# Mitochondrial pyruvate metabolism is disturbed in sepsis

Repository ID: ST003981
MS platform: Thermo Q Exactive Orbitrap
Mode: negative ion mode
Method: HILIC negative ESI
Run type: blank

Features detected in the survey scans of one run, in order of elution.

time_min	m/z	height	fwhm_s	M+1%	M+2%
25.36	244.174	4.8e5	18	-	-
25.36	304.194	4.0e5	20	-	-
25.36	185.118	3.6e5	17	-	-
25.36	285.217	3.5e5	22	-	-
25.36	372.321	3.5e5	15	-	-
25.36	305.222	3.3e5	11	-	-
25.36	151.076	3.3e5	21	-	-
25.37	425.337	6.7e6	18	-	-
25.37	236.201	6.7e5	14	-	-
25.37	355.295	6.1e5	38	-	-
25.37	298.220	3.7e5	29	-	-
25.37	271.173	3.5e5	12	-	-
25.38	536.370	3.8e5	10	-	-
25.38	240.153	3.6e5	4	-	-
25.39	312.126	1.4e6	12	-	-
25.39	154.124	9.5e5	15	-	-
25.39	172.958	4.9e5	69	-	-
25.40	553.386	1.4e6	11	27	-
25.40	580.470	5.3e5	13	-	-
25.40	537.354	3.6e5	10	-	-
25.41	481.328	1.1e6	11	-	-
25.41	498.354	7.0e5	11	-	-
25.41	328.231	3.2e5	9	-	-
25.42	426.340	1.8e6	16	-	-
25.43	399.285	3.7e5	25	-	-
25.44	413.301	9.9e5	19	-	-
25.44	344.169	5.2e5	26	-	-
25.44	484.339	4.4e5	22	-	-
25.44	322.161	4.0e5	9	-	-
25.45	98.061	3.9e6	36	-	-
25.45	257.186	3.7e6	19	-	-
25.45	253.144	2.8e6	13	-	-
25.45	171.150	1.8e6	16	-	-
25.45	317.206	1.6e6	20	-	-
25.45	467.312	1.1e6	13	24	-
25.45	209.154	9.2e5	11	-	-
25.45	349.248	3.3e5	27	-	-
25.46	184.170	1.6e6	14	-	-
25.46	264.244	5.7e5	27	-	-
25.46	245.139	3.7e5	12	-	-
25.47	524.379	3.6e5	11	-	-
25.47	291.170	3.2e5	12	-	-
25.48	254.147	4.9e5	10	-	-
25.48	276.159	3.8e5	79	-	-
25.49	342.190	8.9e5	46	-	-
25.49	199.153	3.2e5	17	-	-
25.50	525.391	1.7e6	9	32	-
25.50	523.375	1.0e6	14	-	-
25.50	284.241	4.0e5	42	-	-
25.53	343.258	5.4e6	23	-	-
25.53	258.189	5.3e5	17	-	-
25.54	198.150	2.8e6	26	-	-
25.54	233.118	2.1e6	17	15	-
25.54	283.238	2.1e6	45	-	-
25.54	511.375	1.1e6	18	-	-
25.54	293.163	3.9e5	19	-	-
25.55	344.242	1.1e7	24	20	-
25.55	284.222	1.1e7	24	18	-
25.55	260.165	6.2e5	16	-	-
25.55	143.127	5.2e5	26	-	-
25.55	322.195	3.6e5	19	-	-
25.56	325.212	1.1e6	40	-	-
25.56	386.253	4.1e5	21	-	-
25.56	123.009	3.3e5	33	-	-
25.56	172.134	3.2e5	17	-	-
25.57	320.198	1.2e6	17	-	-
25.57	315.180	3.9e5	10	-	-
25.57	512.379	3.6e5	13	-	-
25.58	142.124	6.0e6	28	-	-
25.58	350.232	8.5e5	13	-	-
25.59	371.290	3.9e5	52	-	-
25.60	356.279	4.1e5	19	-	-
25.63	342.299	7.4e6	16	22	-
25.63	355.230	3.5e5	12	-	-
25.66	339.227	1.7e6	35	21	-
25.68	297.181	3.3e5	18	-	-
25.69	337.284	2.4e6	41	22	-
25.69	134.025	3.4e5	30	-	-
25.71	283.173	4.9e5	59	-	-
25.71	228.131	3.3e5	10	-	-
25.72	397.306	1.2e6	60	-	-
25.73	328.284	4.7e6	17	20	-
25.73	255.179	3.7e5	22	-	-
25.73	200.093	3.3e5	91	-	-
25.73	227.128	2.5e6	13	-	-
25.74	226.181	1.5e6	37	-	-
25.74	379.222	5.6e5	18	-	-
25.74	127.113	3.5e5	17	-	-
25.75	214.144	2.3e6	48	15	-
25.75	337.212	9.8e5	14	-	-
25.75	193.123	5.8e5	24	-	-
25.76	363.227	7.5e5	15	-	-
25.77	201.149	1.2e6	13	-	-
25.77	318.227	8.7e5	61	-	-
25.77	310.237	4.8e5	23	-	-
25.78	327.227	2.0e6	24	18	-
25.78	183.139	1.4e6	32	-	-
25.78	243.159	1.1e6	11	-	-
25.78	196.170	6.1e5	18	-	-
25.78	359.225	4.1e5	53	-	-
25.79	286.201	1.6e6	29	-	-
25.83	242.176	1.4e7	18	14	-
25.83	196.134	2.3e6	32	-	-
25.83	308.185	1.5e6	29	-	-
25.83	192.139	9.1e5	34	-	-
25.83	223.133	7.7e5	21	-	-
25.83	158.090	3.3e5	3	-	-
25.84	338.196	9.1e5	33	-	-
25.84	265.199	4.3e5	50	-	-
25.85	324.180	7.3e5	76	-	-
25.85	282.198	3.4e5	16	-	-
25.86	321.253	4.8e5	19	-	-
25.87	262.144	5.6e5	15	-	-
25.87	368.206	5.3e5	107	-	-
25.87	297.046	5.3e5	13	-	-
25.87	304.167	4.0e5	23	-	-
25.87	185.118	3.8e5	15	-	-
25.87	259.081	3.3e5	45	-	-
25.88	310.201	8.2e6	15	18	-
25.88	102.056	2.2e6	19	-	-
25.88	100.077	1.0e6	61	-	-
25.88	335.209	5.8e5	17	-	-
25.88	250.217	4.3e5	12	-	-
25.88	223.121	3.4e5	7	-	-
25.89	195.139	4.6e5	16	-	-
25.90	359.253	1.5e6	37	-	-
25.90	220.134	5.3e5	64	-	-
25.90	283.190	3.8e5	19	-	-
25.91	239.059	7.1e6	14	6	10
25.91	223.028	2.2e6	14	-	-
25.91	329.243	2.0e6	18	19	-
25.91	298.274	1.2e6	28	21	-
25.91	325.200	6.1e5	20	-	-
25.91	178.911	4.3e5	106	-	-
25.91	164.895	3.6e5	84	-	-
25.91	393.238	3.3e5	21	-	-
25.92	240.059	1.1e6	14	-	-
25.92	445.186	7.4e5	14	-	-
25.93	264.196	2.4e6	51	-	-
25.93	383.290	6.8e5	30	-	-
25.93	269.222	3.9e5	24	-	-
25.93	302.159	3.4e5	35	-	-
25.94	267.207	8.0e5	39	-	-
25.94	370.233	4.1e5	16	-	-
25.95	357.310	7.7e5	41	-	-
25.96	309.181	4.4e5	19	-	-
25.96	248.165	3.8e5	69	-	-
25.96	339.190	3.2e5	11	-	-
25.97	186.150	1.8e6	32	-	-
25.97	291.170	6.8e5	17	-	-
25.97	484.375	5.1e5	18	-	-
25.97	224.027	3.7e5	9	-	-
25.98	316.211	1.2e6	27	-	-
25.98	240.196	3.6e5	14	-	-
25.99	292.191	1.7e6	14	18	-
25.99	342.246	4.2e5	34	-	-
26.01	338.268	3.4e5	9	-	-
26.02	175.910	4.5e5	102	-	-
26.03	334.248	3.5e6	17	19	-
26.03	399.285	3.2e5	29	-	-
26.05	271.173	3.8e5	18	-	-
26.05	415.353	3.3e5	13	-	-
26.06	173.909	7.5e5	94	-	-
26.06	411.321	6.8e5	65	-	-
26.07	172.909	4.4e5	107	-	-
26.08	322.201	7.8e5	69	-	-
26.08	207.139	5.5e5	14	-	-
26.08	327.264	5.0e5	21	-	-
26.08	172.134	4.1e5	30	-	-
26.08	282.226	4.0e5	21	-	-
26.08	296.205	3.5e5	23	-	-
26.09	354.226	7.7e6	18	-	-
26.09	156.895	5.1e5	90	-	-
26.09	380.206	3.5e5	26	-	-
26.09	327.191	3.4e5	17	-	-
26.11	176.909	1.1e6	98	-	-
26.11	301.212	4.1e5	28	-	-
26.12	237.136	5.0e5	29	-	-
26.12	100.926	3.3e5	27	-	-
26.13	427.353	5.5e5	31	-	-
26.13	492.344	3.7e5	14	-	-
26.14	335.232	5.8e5	49	-	-
26.14	423.321	3.5e5	33	-	-
26.14	485.196	3.3e5	10	-	-
26.15	355.230	1.6e6	18	-	-
26.15	401.337	3.6e5	28	-	-
26.15	161.894	3.4e5	30	-	-
26.16	350.195	4.0e5	81	-	-
26.16	357.274	3.9e5	23	-	-
26.16	313.164	3.7e5	8	-	-
26.17	314.232	8.3e5	48	-	-
26.17	167.144	7.1e5	13	-	-
26.17	346.258	3.7e5	17	-	-
26.18	211.134	9.9e6	15	14	-
26.18	385.305	3.7e6	30	25	-
26.18	155.108	1.9e6	21	-	-
26.18	187.134	8.7e5	16	-	-
26.19	174.908	7.4e5	94	-	-
26.19	170.910	6.7e5	97	-	-
26.19	325.284	4.4e5	34	-	-
26.19	185.118	3.6e5	11	-	-
26.19	353.315	3.6e5	12	-	-
26.19	397.233	3.5e5	32	-	-
26.19	257.194	3.4e5	21	-	-
26.20	296.131	4.4e5	22	-	-
26.20	255.179	4.1e5	32	-	-
26.20	393.347	4.1e5	32	-	-
26.20	323.196	3.8e5	39	-	-
26.21	365.243	2.1e6	18	21	-
26.22	326.196	2.2e6	136	19	-
26.22	303.227	3.6e5	14	-	-
26.24	279.207	1.5e6	22	19	-
26.24	194.155	8.5e5	24	-	-
26.24	225.132	5.1e5	20	-	-
26.25	383.253	4.9e6	20	-	-
26.25	327.235	1.7e6	18	-	-
26.25	395.254	1.2e6	14	-	-
26.25	368.315	6.7e5	16	-	-
26.25	359.209	4.8e5	18	-	-
26.25	224.075	3.4e5	11	-	-
26.26	140.108	2.3e6	22	-	-
26.26	143.127	5.0e5	13	-	-
26.26	367.222	3.6e5	26	-	-
26.27	236.105	9.5e5	11	-	-
26.27	221.154	6.7e5	13	-	-
26.28	293.175	1.1e7	13	18	-
26.28	323.232	3.0e6	23	19	-
26.28	416.021	1.7e6	15	-	-
26.28	384.257	1.1e6	20	-	-
26.28	315.191	7.7e5	18	-	-
26.28	264.160	6.6e5	61	-	-
26.28	220.146	3.4e5	6	-	-
26.31	102.028	3.4e5	14	-	-
26.32	250.180	1.1e6	45	-	-
26.32	381.238	6.0e5	144	-	-
26.33	326.232	8.6e6	20	-	-
26.33	250.144	1.1e6	56	-	-
26.33	351.227	5.5e5	125	-	-
26.33	255.171	4.1e5	37	-	-
26.33	225.160	3.3e5	16	-	-
26.35	384.201	4.6e5	17	-	-
26.36	355.222	9.0e5	37	-	-
26.36	334.201	4.7e5	66	-	-
26.36	309.169	4.1e5	10	-	-
26.36	372.201	3.4e5	32	-	-
26.37	183.186	1.7e6	13	-	-
26.37	227.176	1.5e6	16	-	-
26.37	251.176	4.4e5	21	-	-
26.37	181.171	3.3e5	7	-	-
26.37	182.155	3.2e5	11	-	-
26.38	363.227	1.1e6	25	-	-
26.42	236.129	4.0e6	22	15	-
26.42	195.139	9.0e5	15	-	-
26.42	296.222	5.6e5	23	-	-
26.42	239.165	5.4e5	24	-	-
26.42	373.233	4.9e5	59	-	-
26.42	131.071	4.5e5	15	-	-
26.43	239.128	3.8e6	12	-	-
26.43	325.248	4.8e5	60	-	-
26.43	241.071	3.5e5	9	-	-
26.43	435.286	3.4e5	22	-	-
26.43	259.081	3.4e5	3	-	-
26.43	298.220	3.2e5	16	-	-
26.44	254.212	5.6e5	21	-	-
26.44	193.050	4.1e5	3	-	-
26.44	309.253	4.1e5	12	-	-
26.44	432.322	3.6e5	45	-	-
26.44	331.266	3.4e5	2	-	-
26.44	172.134	3.2e5	8	-	-
26.45	403.236	4.9e5	14	-	-
26.45	284.241	3.5e5	16	-	-
26.45	167.108	3.4e5	8	-	-
26.46	240.132	5.3e5	15	-	-
26.46	259.181	4.8e5	15	-	-
26.46	399.249	4.2e5	74	-	-
26.46	387.248	3.7e5	16	-	-
26.47	306.170	1.9e6	18	-	-
26.47	395.327	4.3e5	10	-	-
26.48	343.258	5.8e6	27	20	-
26.49	371.253	6.1e6	17	-	-
26.49	240.196	5.5e5	21	-	-
26.49	347.209	4.8e5	22	-	-
26.49	365.279	3.7e5	29	-	-
26.49	421.269	3.4e5	7	-	-
26.50	307.173	4.1e5	12	-	-
26.50	309.181	3.8e5	14	-	-
26.51	216.160	1.5e6	14	-	-
26.51	311.233	1.4e6	28	-	-
26.51	469.364	4.6e5	46	-	-
26.51	538.386	3.7e5	3	-	-
26.52	427.280	3.9e6	18	23	-
26.52	370.222	1.1e6	34	-	-
26.52	391.258	4.4e5	15	-	-
26.52	377.243	3.8e5	13	-	-
26.52	455.275	3.6e5	15	-	-
26.53	407.254	5.3e5	18	-	-
26.53	382.222	5.0e5	154	-	-
26.53	413.264	4.9e5	127	-	-
26.53	279.178	3.8e5	13	-	-
26.54	384.237	8.9e5	18	-	-
26.54	412.269	4.6e5	33	-	-
26.55	496.339	6.4e5	12	-	-
26.55	353.315	3.5e5	12	-	-
26.55	285.189	3.5e5	8	-	-
26.55	114.020	3.3e5	8	-	-
26.56	320.180	1.3e6	21	-	-
26.56	368.152	1.2e6	37	-	-
26.56	367.222	4.4e5	18	-	-
26.56	370.167	4.3e5	22	-	-
26.56	406.307	3.7e5	5	-	-
26.57	113.022	2.7e6	42	-	-
26.57	509.360	2.2e6	17	32	-
26.57	99.006	8.0e5	30	-	-
26.57	388.316	6.4e5	11	-	-
26.57	251.152	4.2e5	13	-	-
26.58	211.153	2.8e6	16	-	-
26.58	413.337	1.4e6	34	-	-
26.58	372.257	1.3e6	18	-	-
26.58	236.165	8.9e5	57	-	-
26.58	319.186	7.3e5	21	-	-
26.58	313.248	7.0e5	22	-	-
26.58	241.155	4.0e5	15	-	-
26.59	199.145	6.9e6	15	10	-
26.59	325.200	1.1e6	14	-	-
26.59	380.254	1.0e6	15	-	-
26.59	238.181	9.1e5	40	-	-
26.59	321.253	6.1e5	21	-	-
26.59	347.232	5.2e5	55	-	-
26.59	499.375	3.7e5	9	-	-
26.59	232.170	3.6e5	9	-	-
26.59	86.061	3.4e5	7	-	-
26.59	283.201	3.4e5	17	-	-
26.60	157.123	9.5e6	15	-	-
26.60	453.369	7.0e5	34	-	-
26.60	238.217	5.9e5	13	-	-
26.60	344.233	5.8e5	19	-	-
26.60	576.421	5.1e5	16	-	-
26.60	379.259	3.6e5	19	-	-
26.60	298.162	3.4e5	4	-	-
26.61	276.159	8.5e6	13	19	-
26.61	269.186	5.1e6	15	-	-
26.61	169.048	2.6e6	27	-	-
26.61	227.165	1.2e6	17	-	-
26.61	439.353	9.7e5	38	-	-
26.61	320.221	9.7e5	34	-	-
26.61	329.207	9.1e5	19	-	-
26.61	256.227	8.5e5	15	-	-
26.61	253.168	8.1e5	15	-	-
26.61	379.331	7.7e5	13	-	-
26.61	702.517	6.7e5	12	-	-
26.61	359.289	6.1e5	10	-	-
26.61	414.369	4.9e5	8	-	-
26.61	183.027	4.7e5	39	-	-
26.61	176.144	4.3e5	8	-	-
26.61	302.232	4.2e5	27	-	-
26.61	307.201	4.1e5	5	-	-
26.61	396.311	4.0e5	8	-	-
26.61	358.161	3.7e5	10	-	-
26.61	183.102	3.6e5	7	-	-
26.61	380.206	3.6e5	39	-	-
26.61	297.253	3.2e5	7	-	-
26.62	318.182	4.5e6	21	-	-
26.62	181.009	1.3e6	25	-	-
26.62	143.021	8.2e5	19	-	-
26.62	316.167	7.3e5	15	-	-
26.62	241.192	6.6e5	19	-	-
26.62	435.247	5.8e5	13	-	-
26.62	303.004	4.8e5	10	-	-
26.63	630.468	5.2e5	10	-	-
26.64	328.211	4.2e6	31	-	-
26.64	697.538	2.8e6	11	-	-
26.64	345.013	1.1e6	10	-	-
26.64	209.004	1.1e6	19	-	-
26.64	251.051	8.5e5	15	-	-
26.64	270.189	7.6e5	15	-	-
26.64	636.459	7.1e5	10	-	-
26.64	319.214	4.8e5	25	-	-
26.64	386.238	4.0e5	10	-	-
26.64	324.180	4.0e5	22	-	-
26.64	387.024	1.2e6	10	-	-
26.64	277.027	6.0e5	14	-	-
26.64	246.980	4.6e5	14	-	-
26.64	248.996	3.2e5	3	-	-
26.65	305.022	4.5e6	11	9	-
26.65	263.012	2.1e6	15	-	-
26.65	291.006	6.8e5	9	-	-
26.65	393.274	5.7e5	34	-	-
26.65	235.017	3.8e5	8	-	-
26.65	319.201	3.8e5	10	-	-
26.66	223.019	9.5e6	19	8	-
26.66	308.146	1.6e6	36	-	-
26.66	329.214	7.8e5	23	-	-
26.66	169.012	7.3e5	41	-	-
26.66	398.253	6.2e5	48	-	-
26.66	350.270	5.9e5	15	-	-
26.66	301.220	4.6e5	21	-	-
26.66	563.407	4.1e5	8	-	-
26.66	253.092	3.5e5	4	-	-
26.66	134.025	3.4e5	7	-	-
26.66	349.261	3.4e5	6	-	-
